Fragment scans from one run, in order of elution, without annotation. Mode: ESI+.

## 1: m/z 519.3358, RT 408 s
m/z 89.0604|1 / 184.0747|3 / 516.3261|2 / 516.8270|1 / 517.3746|100 / 519.3350|65.

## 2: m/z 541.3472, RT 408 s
m/z 89.0608|3 / 121.0665|1 / 133.0859|2 / 177.1151|1 / 538.3436|2 / 538.8438|2 / 539.3224|1 / 539.6490|1 / 541.3480|100.

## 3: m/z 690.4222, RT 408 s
m/z 87.0445|1 / 89.0605|1 / 121.0662|1 / 133.0856|2 / 165.0894|1 / 177.1126|1 / 261.2251|1 / 305.2507|1 / 379.1538|1 / 687.4171|1 / 687.9120|1 / 688.4156|1 / 690.4210|100.

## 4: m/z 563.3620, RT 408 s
m/z 89.0596|1 / 133.0863|2 / 177.1140|1 / 507.3353|1 / 560.3567|2 / 560.8585|1 / 561.4012|72 / 563.3617|100.

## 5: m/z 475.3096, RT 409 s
m/z 89.0597|1 / 133.0869|2 / 165.0921|2 / 472.3004|4 / 472.7987|2 / 473.3479|100 / 475.3089|75.

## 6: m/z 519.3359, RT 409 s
m/z 89.0599|1 / 133.0868|2 / 177.1142|1 / 184.0723|1 / 395.1365|1 / 463.3069|1 / 516.3263|2 / 516.8289|2 / 517.3746|54 / 519.3355|100.

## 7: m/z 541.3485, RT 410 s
m/z 89.0607|2 / 133.0874|2 / 177.1133|1 / 538.3391|2 / 538.8416|2 / 539.3467|1 / 541.3484|100.

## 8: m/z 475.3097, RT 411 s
m/z 89.0602|2 / 124.0845|1 / 133.0867|3 / 177.1138|1 / 233.0725|1 / 472.3024|6 / 472.8016|3 / 473.3480|65 / 475.3090|100.

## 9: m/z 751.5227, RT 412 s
m/z 749.5046|1 / 751.5231|100.

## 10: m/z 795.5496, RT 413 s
m/z 795.5494|100.

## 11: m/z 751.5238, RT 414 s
m/z 751.5234|100.

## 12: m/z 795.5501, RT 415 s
m/z 795.5495|100.

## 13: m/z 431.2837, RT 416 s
m/z 71.0853|2 / 80.0549|2 / 89.0600|8 / 90.0649|2 / 133.0869|7 / 134.0883|2 / 159.1168|2 / 177.1156|3 / 189.0459|4 / 205.0939|2 / 218.1015|2 / 233.0719|6 / 277.0981|4 / 321.1245|2 / 406.2615|2 / 411.3627|1 / 428.2732|15 / 428.7761|14 / 429.3215|96 / 429.7715|2 / 431.2816|100.

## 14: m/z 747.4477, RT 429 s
m/z 179.0702|1 / 259.0366|2 / 315.0996|5 / 333.1090|2 / 371.1609|2 / 389.1731|10 / 390.1771|2 / 445.2360|100 / 446.2395|25 / 447.2424|4.

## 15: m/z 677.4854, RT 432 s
m/z 365.1385|1 / 619.4448|1 / 620.4462|1 / 675.4628|1 / 677.4846|100.

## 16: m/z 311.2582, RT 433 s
m/z 105.0348|8 / 149.0605|14 / 311.2587|100.

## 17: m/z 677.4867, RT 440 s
m/z 337.1071|1 / 338.1158|1 / 355.2838|1 / 365.1380|4 / 366.1414|1 / 619.4537|1 / 620.4529|1 / 674.4021|1 / 675.3821|1 / 675.4271|1 / 675.4629|1 / 677.4868|100.

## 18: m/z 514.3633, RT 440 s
m/z 81.0319|14 / 89.0624|15 / 117.0918|40 / 123.0809|17 / 175.1372|15 / 255.1577|14 / 273.1682|18 / 313.1989|27 / 331.2111|23 / 371.2403|24 / 389.2574|45 / 390.2578|19 / 447.2962|52 / 457.3635|17 / 503.3209|16 / 505.3389|38 / 511.3395|100 / 511.8406|77 / 512.3411|25 / 512.3785|21 / 514.3585|19.

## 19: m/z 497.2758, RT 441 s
m/z 267.1652|1 / 285.1769|1 / 293.1363|2 / 295.1531|1 / 367.1379|3 / 367.2123|2 / 368.2120|1 / 385.1483|1 / 395.2060|4 / 396.2084|1 / 423.2028|1 / 441.2121|14 / 442.2157|3 / 443.2191|1 / 495.3117|1 / 497.2752|100.

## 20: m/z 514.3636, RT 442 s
m/z 117.0925|38 / 133.0858|14 / 256.2629|16 / 273.1685|17 / 281.1946|15 / 331.2137|41 / 372.2506|16 / 389.2565|29 / 401.1360|14 / 447.2972|29 / 448.2962|16 / 457.3622|19 / 503.3198|15 / 505.3406|31 / 511.3356|100 / 511.8398|37 / 512.3452|42.

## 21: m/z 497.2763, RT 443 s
m/z 103.0403|1 / 107.0819|1 / 123.0445|1 / 151.0363|1 / 155.0111|3 / 229.0429|1 / 267.1673|3 / 285.1746|2 / 293.1390|2 / 295.1518|1 / 303.1890|2 / 304.1862|1 / 321.1307|1 / 367.1377|5 / 367.2158|2 / 368.2173|1 / 385.1492|1 / 395.2072|5 / 396.2041|1 / 423.2036|3 / 441.2119|18 / 442.2200|5 / 494.3345|1 / 495.3093|2 / 495.3524|2 / 497.2754|100.

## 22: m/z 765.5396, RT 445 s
m/z 89.0620|1 / 337.1065|4 / 395.3723|2 / 449.2556|1 / 631.3920|1 / 762.3391|1 / 762.4827|3 / 762.5458|1 / 762.9794|1 / 763.5143|2 / 763.7577|1 / 763.9821|1 / 765.5394|100.

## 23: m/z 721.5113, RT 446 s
m/z 699.7054|1 / 718.4756|2 / 719.3741|1 / 719.4296|2 / 719.9359|1 / 721.5142|100.

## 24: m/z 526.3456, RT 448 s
m/z 89.0600|3 / 102.0690|1 / 151.0839|1 / 184.0775|1 / 193.1162|2 / 264.0512|1 / 319.1129|1 / 375.1791|2 / 431.2408|2 / 485.3295|2 / 523.3455|3 / 524.3441|30 / 524.4555|1 / 526.3427|100.

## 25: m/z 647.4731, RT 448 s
m/z 337.1057|10 / 338.1036|1 / 503.3513|1 / 531.2562|1 / 626.0107|1 / 644.4397|1 / 645.3610|2 / 645.4041|2 / 645.4720|1 / 645.6724|1 / 645.9052|1 / 647.4744|100.

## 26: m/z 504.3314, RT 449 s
m/z 465.3368|1 / 501.2733|2 / 501.3797|100 / 502.3822|47 / 504.3309|58.

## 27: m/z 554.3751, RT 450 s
m/z 337.1063|1 / 451.2793|1 / 551.3499|1 / 551.3972|1 / 551.8740|1 / 552.3640|1 / 554.3756|100.

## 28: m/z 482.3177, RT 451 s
m/z 133.1016|2 / 206.1206|2 / 319.1091|8 / 375.1689|7 / 437.3115|2 / 479.3214|5 / 480.3155|4 / 482.3171|100.

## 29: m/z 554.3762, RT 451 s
m/z 551.3676|1 / 554.3754|100.

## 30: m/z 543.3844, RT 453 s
m/z 81.0330|48 / 89.0634|25 / 101.0953|19 / 117.0915|65 / 118.0957|23 / 157.1084|27 / 175.1353|59 / 233.0787|19 / 233.1856|39 / 255.1590|56 / 256.1645|25 / 313.2009|56 / 314.2052|27 / 331.2115|54 / 371.2454|30 / 389.2573|93 / 390.2556|31 / 429.2816|21 / 447.2937|90 / 448.3055|47 / 487.3308|28 / 505.3377|100 / 540.3682|28 / 541.3622|31.

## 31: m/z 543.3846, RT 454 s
m/z 81.0330|19 / 101.0953|13 / 117.0917|100 / 125.0956|13 / 157.1047|14 / 165.1429|11 / 175.1348|76 / 197.1216|11 / 233.0797|22 / 233.1763|17 / 255.1603|27 / 273.1656|13 / 313.1985|41 / 314.2041|17 / 331.2122|43 / 371.2428|42 / 389.2533|78 / 447.3014|72 / 448.2974|21 / 487.3282|25 / 505.3326|75 / 506.3333|13 / 507.3469|11 / 541.3309|17 / 541.3693|40 / 543.3808|32.

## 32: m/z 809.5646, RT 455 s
m/z 184.0750|1 / 807.4879|1 / 807.5383|1 / 809.5649|100.

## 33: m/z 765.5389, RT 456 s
m/z 763.5067|1 / 765.5381|100.

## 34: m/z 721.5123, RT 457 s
m/z 719.4949|1 / 721.5118|100.

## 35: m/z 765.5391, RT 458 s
m/z 149.0579|2 / 323.1577|2 / 408.2110|2 / 449.3045|16 / 450.3125|4 / 451.3117|2 / 762.4133|2 / 762.4988|3 / 763.5139|8 / 763.9534|2 / 765.5377|100.

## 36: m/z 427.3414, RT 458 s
m/z 119.0876|2 / 135.1194|4 / 159.1167|2 / 243.1739|2 / 381.3154|11 / 382.3262|2 / 425.2522|2 / 427.3422|100.

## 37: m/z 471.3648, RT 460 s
m/z 102.0920|5 / 149.0974|3 / 161.1373|4 / 179.0690|7 / 191.1827|4 / 251.0468|24 / 259.0348|8 / 277.0471|4 / 307.1124|24 / 311.2929|7 / 315.0999|3 / 328.3257|3 / 333.1106|5 / 341.2879|5 / 351.3059|4 / 363.1738|17 / 368.3541|10 / 369.3183|18 / 370.3223|11 / 389.1719|20 / 393.3172|3 / 411.3265|26 / 412.3300|9 / 435.3353|4 / 453.3358|3 / 468.3530|5 / 468.4460|5 / 471.3682|100.

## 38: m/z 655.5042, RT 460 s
m/z 89.0602|30 / 337.1048|100 / 338.1079|63 / 349.2139|55 / 652.4246|64 / 653.4086|71.

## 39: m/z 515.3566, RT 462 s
m/z 307.1111|6 / 363.1780|11 / 368.3570|3 / 457.3455|6 / 473.3246|5 / 477.3404|20 / 478.3502|5 / 512.3953|3 / 513.3664|14 / 513.4203|7 / 515.3583|100.

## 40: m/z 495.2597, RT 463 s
m/z 101.0604|21 / 377.3293|12 / 383.1380|16 / 384.1357|17 / 385.1497|26 / 439.1974|30 / 441.2146|100 / 442.2132|25 / 481.3290|17 / 492.3503|11 / 493.3315|87 / 495.2601|92.

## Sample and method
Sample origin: Homo sapiens
Mass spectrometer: maXis
Sample: material: rectal swab; clinical group: pregnant; method: C18 RP-UHPLC, positive, Bruker maXis Impact; treatment: after probiotic supplement
Project: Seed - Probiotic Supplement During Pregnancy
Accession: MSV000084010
